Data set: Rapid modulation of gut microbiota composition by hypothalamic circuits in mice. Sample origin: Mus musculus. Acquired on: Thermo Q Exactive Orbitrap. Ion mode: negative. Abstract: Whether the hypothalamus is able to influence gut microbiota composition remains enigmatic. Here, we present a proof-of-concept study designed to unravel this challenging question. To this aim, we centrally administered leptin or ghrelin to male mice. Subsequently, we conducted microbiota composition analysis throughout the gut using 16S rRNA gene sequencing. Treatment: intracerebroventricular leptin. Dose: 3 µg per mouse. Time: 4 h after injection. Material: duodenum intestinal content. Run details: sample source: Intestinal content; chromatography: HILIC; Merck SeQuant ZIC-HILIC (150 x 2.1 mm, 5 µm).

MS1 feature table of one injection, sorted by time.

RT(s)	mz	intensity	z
1665	91.028	3.1e5	-
1665	316.921	2.9e5	-
1665	289.902	2.2e5	-
1665	166.834	2.2e5	-
1665	163.841	1.7e5	-
1665	217.992	8.0e4	-
1665	390.854	7.4e4	-
1665	232.932	7.2e4	-
1665	112.991	6.6e4	-
1665	349.858	5.6e4	-
1665	119.036	5.3e4	-
1665	316.911	4.7e4	-
1665	183.849	4.7e4	-
1665	202.930	4.3e4	-
1665	125.874	4.1e4	-
1665	195.877	4.0e4	-
1665	365.832	3.7e4	-
1665	135.052	3.6e4	-
1665	229.089	3.5e4	-
1665	172.942	3.4e4	-
1665	155.047	3.3e4	-
1668	182.998	2.5e5	-
1668	332.895	1.2e5	-
1668	374.880	1.2e5	-
1668	210.932	9.3e4	-
1668	181.948	9.0e4	-
1668	92.011	8.1e4	-
1668	153.901	4.5e4	-
1668	392.851	4.4e4	-
1668	163.041	3.4e4	-
1671	113.026	4.6e4	-
1671	191.863	3.9e4	-
1674	453.305	5.2e4	-
1674	112.042	3.6e4	-
1678	186.865	1.4e5	-
1678	237.861	5.9e4	-
1678	147.971	5.4e4	-
1678	183.899	4.5e4	-
1678	401.292	2.9e4	-
1678	190.856	2.9e4	-
1681	161.844	1.9e5	-
1681	63.993	1.1e5	-
1681	220.927	5.1e4	-
1681	363.835	4.9e4	-
1681	265.912	3.9e4	-
1681	295.820	3.7e4	-
1681	432.839	3.5e4	-
1681	144.047	3.3e4	-
1681	269.088	2.8e4	-
1681	226.824	2.7e4	-
1684	68.996	7.2e5	-
1684	219.846	1.2e5	-
1684	181.939	9.4e4	-
1684	256.822	8.5e4	-
1684	117.930	3.7e4	-
1684	502.849	3.3e4	-
1687	180.901	1.6e5	-
1687	112.991	6.4e4	-
1687	182.898	5.6e4	-
1687	338.813	4.7e4	-
1687	121.042	3.1e4	-
1687	163.930	3.0e4	-
1687	304.236	2.7e4	-
1687	162.057	2.7e4	-
1687	244.986	2.5e4	-
1690	68.996	6.8e5	-
1690	206.922	1.6e5	-
1690	320.842	7.4e4	-
1690	178.921	6.0e4	-
1690	91.023	4.7e4	-
1690	125.026	3.4e4	-
1690	198.089	1.9e4	-
1694	91.015	1.2e5	-
1694	305.876	9.2e4	-
1694	264.880	8.9e4	-
1694	187.943	7.8e4	-
1694	159.846	7.6e4	-
1694	226.065	4.6e4	-
1694	91.022	4.4e4	-
1694	261.813	4.2e4	-
1694	219.015	3.8e4	-
1694	293.823	3.5e4	-
1694	169.063	3.3e4	-
1694	144.979	3.0e4	-
1694	209.935	3.0e4	-
1694	156.068	3.0e4	-
1697	248.922	6.3e5	-
1697	182.983	3.0e5	-
1697	208.935	2.0e5	-
1697	262.883	1.3e5	-
1697	146.029	5.1e4	-
1697	280.854	4.6e4	-
1697	129.032	3.1e4	-
1697	135.052	3.1e4	-
1697	73.030	2.9e4	-
1697	192.034	2.6e4	-
1700	115.005	8.6e4	-
1700	139.005	7.7e4	-
1700	278.857	7.2e4	-
1700	187.872	5.1e4	-
1700	140.011	4.3e4	-
1700	356.172	2.4e4	-
1703	258.819	6.6e4	-
1703	307.873	5.2e4	-
1703	262.937	4.6e4	-
1706	159.966	7.3e4	-
1706	210.868	3.1e4	-
1706	161.012	2.6e4	-
1710	90.981	2.9e5	-
1710	103.041	4.7e4	-
1710	165.907	3.8e4	-
1710	403.307	3.5e4	-
1713	68.996	7.2e5	-
1713	92.011	5.8e4	-
1713	183.057	5.5e4	-
1713	282.841	3.1e4	-
1713	236.954	2.7e4	-
1713	239.905	2.6e4	-
1713	166.027	2.5e4	-
1716	132.869	5.9e5	-
1716	182.982	3.2e5	-
1716	259.816	3.0e5	-
1716	182.998	2.8e5	-
1716	188.862	1.8e5	-
1716	249.922	8.5e4	-
1716	88.005	5.6e4	-
1716	94.012	5.1e4	-
1716	191.020	4.8e4	-
1716	92.035	4.4e4	-
1716	119.950	4.2e4	-
1716	173.083	3.4e4	-
1716	167.838	3.4e4	-
1716	147.971	3.3e4	-
1716	122.977	2.4e4	-
1719	112.991	7.1e4	-
1719	467.301	5.8e4	-
1719	123.021	3.2e4	-
1719	170.047	2.4e4	-
1722	177.914	3.1e4	-
1725	182.982	3.4e5	-
1725	253.827	6.5e4	-
1725	229.937	4.4e4	-
1725	265.912	3.1e4	-
1729	132.993	6.7e5	-
1729	216.881	1.4e5	-
1729	246.927	4.0e4	-
1729	233.930	2.8e4	-
1732	117.057	3.3e4	-
1732	189.078	2.8e4	-
1732	183.017	1.9e4	-
1735	91.027	2.3e5	-
1735	90.981	1.7e5	-
1735	146.961	8.0e4	-
1735	101.982	3.7e4	-
1735	192.034	3.2e4	-
1735	172.099	3.1e4	-
1735	151.041	2.6e4	-
1738	156.068	3.4e4	-
1738	127.941	3.0e4	-
1738	400.279	2.7e4	-
1741	183.005	1.2e5	-
1741	203.937	8.9e4	-
1741	224.042	3.0e4	-
1741	127.871	2.7e4	-
1741	325.239	2.5e4	-
1745	228.985	1.7e5	-
1748	91.029	1.5e5	-
1748	140.011	5.8e4	-
1748	326.188	2.3e4	-
1751	110.977	3.2e4	-
1751	143.036	2.5e4	-
1754	91.002	7.9e5	-
1754	143.072	2.0e4	-
1757	146.962	6.1e4	-
1764	173.966	1.1e5	-
1764	137.000	4.9e4	-
1764	338.813	3.1e4	-
1764	213.911	2.9e4	-
1764	262.937	2.7e4	-
1764	161.915	2.6e4	-
1764	349.858	2.5e4	-
1764	155.011	2.0e4	-
1764	160.042	1.7e4	-
1767	144.031	3.4e4	-
1767	194.989	3.1e4	-
1767	219.015	2.5e4	-
1770	120.022	2.1e4	-
1773	82.972	4.2e5	-
1773	181.901	4.0e4	-
1773	91.020	3.2e4	-
1773	94.012	3.2e4	-
1773	122.977	2.6e4	-
1773	128.879	2.2e4	-
1776	121.953	2.7e4	-
1776	61.990	2.7e4	-
1776	112.955	2.4e4	-
1780	192.035	4.3e4	-
1783	62.993	2.5e4	-
1786	129.938	3.2e4	-
1786	94.973	2.9e4	-
1786	160.062	2.2e4	-
1789	91.002	5.8e5	-
1789	90.981	2.0e5	-
1789	157.052	3.3e4	-
1789	253.835	3.0e4	-
1789	201.125	2.6e4	-
1789	142.983	2.6e4	-
1789	152.037	2.2e4	-
1793	88.989	1.8e5	-
1793	140.987	1.4e5	-
1793	159.079	3.7e4	-
1793	200.032	2.7e4	-
1793	171.833	2.5e4	-
1796	66.010	3.6e5	-
1796	149.989	3.9e4	-
1796	210.843	3.8e4	-
1796	101.026	3.3e4	-
1796	189.863	2.7e4	-
1796	137.012	2.5e4	-
1796	126.982	2.1e4	-
1796	263.891	2.0e4	-
1799	187.062	3.0e4	-
1799	766.542	2.6e4	-
1802	185.057	2.8e4	-
1805	135.052	2.6e4	-
1805	182.960	2.3e4	-
1805	132.984	1.7e4	-
1809	132.993	7.7e5	-
1809	128.934	7.6e5	-
1809	83.026	4.1e5	1
1809	182.998	3.3e5	-
1809	91.028	1.7e5	-
1809	255.010	4.8e4	-
1809	113.026	3.5e4	-
1809	91.022	3.1e4	-
1809	99.927	2.9e4	-
1809	295.228	2.6e4	-
1812	182.971	4.9e4	-
1812	293.178	3.4e4	-
1812	164.892	2.5e4	-
1812	184.985	2.5e4	-
1815	82.972	4.5e5	-
1815	213.912	3.1e4	-
1815	162.057	2.7e4	-
1818	183.057	6.5e4	-
1818	61.986	6.4e4	-
1818	179.057	3.3e4	-
1818	191.108	3.1e4	-
1818	236.005	3.0e4	-
1818	119.987	2.5e4	-
1818	165.057	2.4e4	-
1818	172.099	2.2e4	-
1818	331.919	1.8e4	-
1822	202.930	3.4e4	-
1822	289.068	3.0e4	-
1822	194.990	2.9e4	-
1822	143.036	2.3e4	-
1825	121.042	3.5e4	-
1828	92.929	7.8e5	-
1828	266.151	3.6e4	-
1828	94.012	3.3e4	-
1828	183.012	2.7e4	-
1828	148.030	2.7e4	-
1828	424.177	2.6e4	-
1828	192.035	2.4e4	-
1828	187.109	2.4e4	-
1828	262.938	2.0e4	-
1831	132.993	7.4e5	-
1831	66.010	4.3e5	-
1831	229.004	1.7e5	-
1831	183.005	1.3e5	-
1831	137.000	6.2e4	-
1831	201.998	2.7e4	-
1831	90.010	2.4e4	-
1831	99.010	2.3e4	-
1835	91.028	1.6e5	-
1835	183.055	6.8e4	-
1835	229.086	4.1e4	-
1835	167.047	3.0e4	-
1835	182.965	2.8e4	-
1835	151.052	2.7e4	-
1835	180.034	2.1e4	-
1835	174.979	2.1e4	-
1841	140.011	6.3e4	-
1841	229.089	4.0e4	-
1841	123.936	3.2e4	-
1841	175.062	1.9e4	-
1844	182.983	5.0e5	-
1844	83.026	4.6e5	-
1844	229.006	2.1e5	-
1844	150.002	4.3e4	-
1844	200.032	3.4e4	-
1844	145.925	2.9e4	-
1844	215.033	2.3e4	-
1844	122.977	2.2e4	-
1844	247.989	2.1e4	-
1847	182.998	3.2e5	-
1847	112.991	6.6e4	-
1847	211.036	2.5e4	-
1847	201.125	2.5e4	-
1847	204.974	2.3e4	-
1847	180.925	2.0e4	-
1851	228.979	8.6e4	-
1851	112.983	6.4e4	-
1851	192.068	3.8e4	-
1854	251.839	3.0e4	-
1854	210.843	2.6e4	-
1854	156.032	2.5e4	-
1854	84.021	2.5e4	-
1854	74.940	2.4e4	-
1854	189.863	2.0e4	-
1857	132.869	7.8e5	-
1857	183.005	1.3e5	-
1857	195.877	4.4e4	-
1857	353.200	3.6e4	-
1857	174.042	3.3e4	-
1857	249.922	3.2e4	-
1857	154.920	2.8e4	-
1857	201.984	2.7e4	-
1857	112.897	2.6e4	-
1857	137.012	2.4e4	-
1857	128.931	2.4e4	-
1857	350.126	2.0e4	-
1860	132.993	7.7e5	-
1860	66.010	4.2e5	-
1860	156.006	1.1e5	-
1860	137.000	6.3e4	-
1860	228.900	3.5e4	-
1860	91.022	2.5e4	-
1860	144.047	2.2e4	-
1860	152.011	2.0e4	-
1864	62.993	2.9e4	-
1864	742.540	2.7e4	-
1864	109.017	2.1e4	-
1867	94.017	3.2e4	-
1870	82.972	4.8e5	-
1870	228.985	2.5e5	-
1870	138.861	4.0e4	-
1870	151.041	2.2e4	-
1870	164.000	2.1e4	-
1873	222.896	3.7e4	-
1873	174.965	3.6e4	-
1873	129.938	3.1e4	-
1873	213.912	2.1e4	-
1873	172.099	2.0e4	-
1877	84.010	1.5e5	-
1877	195.977	3.3e4	-
1877	224.042	2.4e4	-
1877	128.996	2.3e4	-
1877	132.948	2.3e4	-
1877	162.914	2.2e4	-
1877	148.017	1.7e4	-
1880	119.036	3.6e4	-
1880	159.079	2.8e4	-
1880	112.005	2.7e4	-
1880	147.021	2.1e4	-
1880	208.986	2.0e4	-
1880	132.987	1.9e4	-
1880	172.958	1.4e4	-
1883	169.015	2.8e4	-
1886	132.869	7.6e5	-
1886	227.093	2.4e4	-
1886	169.063	2.2e4	-
1889	128.934	7.5e5	-
1889	90.981	1.5e5	-
1889	229.013	5.1e4	-
1889	203.036	3.3e4	-
1889	120.929	2.4e4	-
1889	205.037	1.9e4	-
1889	165.057	1.8e4	-
1893	424.178	3.6e4	-
1893	142.016	2.3e4	-
1893	148.053	1.8e4	-
1896	146.961	5.7e4	-
1896	132.068	2.4e4	-
1896	167.997	1.9e4	-
1896	126.940	1.8e4	-
1899	193.088	2.3e4	-
1899	325.239	1.9e4	-
1899	176.844	1.9e4	-
1902	190.027	2.7e4	-
1902	109.017	2.6e4	-
1902	291.899	2.5e4	-
1902	90.010	2.4e4	-
1902	166.055	2.4e4	-
1902	266.151	2.0e4	-
1902	81.979	2.0e4	-
1906	350.125	2.5e4	-
1906	514.284	2.0e4	-
1906	113.019	1.9e4	-
1909	83.026	4.3e5	-
1909	127.053	3.4e4	-
1909	197.044	2.9e4	-
1909	185.057	2.7e4	-
1909	179.022	2.2e4	-
1909	156.032	2.1e4	-
1912	229.006	2.2e5	-
1912	150.002	4.0e4	-
1912	327.233	2.7e4	-
1912	204.042	2.3e4	-
